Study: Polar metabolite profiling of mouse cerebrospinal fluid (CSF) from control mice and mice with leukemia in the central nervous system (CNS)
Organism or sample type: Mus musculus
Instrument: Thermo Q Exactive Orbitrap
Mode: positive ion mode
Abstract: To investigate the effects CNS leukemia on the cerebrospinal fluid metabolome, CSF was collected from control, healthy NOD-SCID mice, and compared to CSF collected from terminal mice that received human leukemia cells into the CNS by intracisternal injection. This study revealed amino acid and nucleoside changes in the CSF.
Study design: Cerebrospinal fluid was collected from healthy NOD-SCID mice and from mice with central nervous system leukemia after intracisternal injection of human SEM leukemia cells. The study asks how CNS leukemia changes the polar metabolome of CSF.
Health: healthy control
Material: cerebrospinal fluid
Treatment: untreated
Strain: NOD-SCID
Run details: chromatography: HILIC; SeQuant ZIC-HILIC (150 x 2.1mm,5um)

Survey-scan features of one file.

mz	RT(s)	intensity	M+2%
182.165	505	5.9e5	-
114.110	505	4.4e5	-
384.091	505	4.3e5	-
168.113	505	4.1e5	-
98.096	505	3.9e5	-
335.144	505	3.6e5	-
323.144	505	3.2e5	-
464.138	505	3.1e5	-
234.076	505	3.0e5	-
413.081	505	3.0e5	-
373.123	505	2.9e5	-
203.058	506	2.5e6	-
123.055	506	2.3e6	-
157.097	506	8.8e5	-
247.139	506	7.1e5	-
266.123	506	6.2e5	-
259.139	506	5.6e5	-
221.065	506	3.9e5	-
168.042	506	3.8e5	-
155.010	506	3.6e5	-
167.052	506	3.4e5	-
232.100	506	2.8e5	-
204.063	508	2.6e6	-
174.087	508	2.5e6	-
230.113	508	2.1e6	-
149.034	508	2.0e6	-
279.118	508	1.7e6	-
347.088	508	1.3e6	-
109.039	508	1.3e6	-
247.057	508	1.1e6	-
186.053	508	1.0e6	-
375.082	508	6.1e5	-
163.071	508	6.1e5	-
336.128	508	5.7e5	-
203.076	510	2.5e6	-
114.055	510	2.3e6	-
303.118	510	9.7e5	-
243.047	510	9.1e5	-
257.112	510	8.3e5	-
185.064	510	7.7e5	-
565.998	510	7.2e5	-
312.128	510	5.6e5	-
208.071	510	5.2e5	-
434.128	510	3.9e5	-
151.050	510	2.9e5	-
196.060	511	1.4e6	-
216.050	511	7.1e5	-
127.050	513	1.3e6	-
268.081	513	7.1e5	-
328.102	513	6.9e5	-
342.047	513	5.0e5	-
241.129	513	4.5e5	-
169.049	513	4.5e5	-
210.196	513	4.0e5	-
230.065	514	2.6e6	-
319.004	514	2.6e6	-
277.102	514	2.4e6	-
184.108	514	2.3e6	-
160.060	514	2.2e6	-
181.060	514	2.1e6	-
158.045	514	2.1e6	-
256.081	514	2.0e6	-
305.097	514	1.5e6	-
276.107	514	1.5e6	-
103.039	514	9.7e5	-
297.097	514	8.5e5	-
286.055	514	7.9e5	-
346.112	514	7.8e5	-
374.107	514	7.7e5	-
226.081	514	7.6e5	-
218.079	514	7.1e5	-
376.134	514	7.0e5	-
414.102	514	6.0e5	-
278.133	514	5.6e5	-
195.061	514	5.2e5	-
242.113	514	4.7e5	-
166.061	514	4.1e5	-
356.097	514	4.1e5	-
376.086	514	4.0e5	-
311.086	514	3.4e5	-
168.065	516	2.5e6	-
360.091	516	2.4e6	-
244.081	516	2.2e6	-
320.097	516	2.1e6	-
262.128	516	2.0e6	-
246.096	516	1.8e6	-
239.066	516	1.7e6	-
392.118	516	1.7e6	-
188.091	516	1.3e6	-
289.102	516	1.3e6	-
153.066	516	1.3e6	-
319.112	516	1.2e6	-
315.080	516	1.1e6	-
321.128	516	9.9e5	-
377.118	516	8.9e5	-
241.081	516	7.8e5	-
472.109	516	7.7e5	-
125.034	516	7.6e5	-
347.107	516	6.9e5	-
291.154	516	6.3e5	-
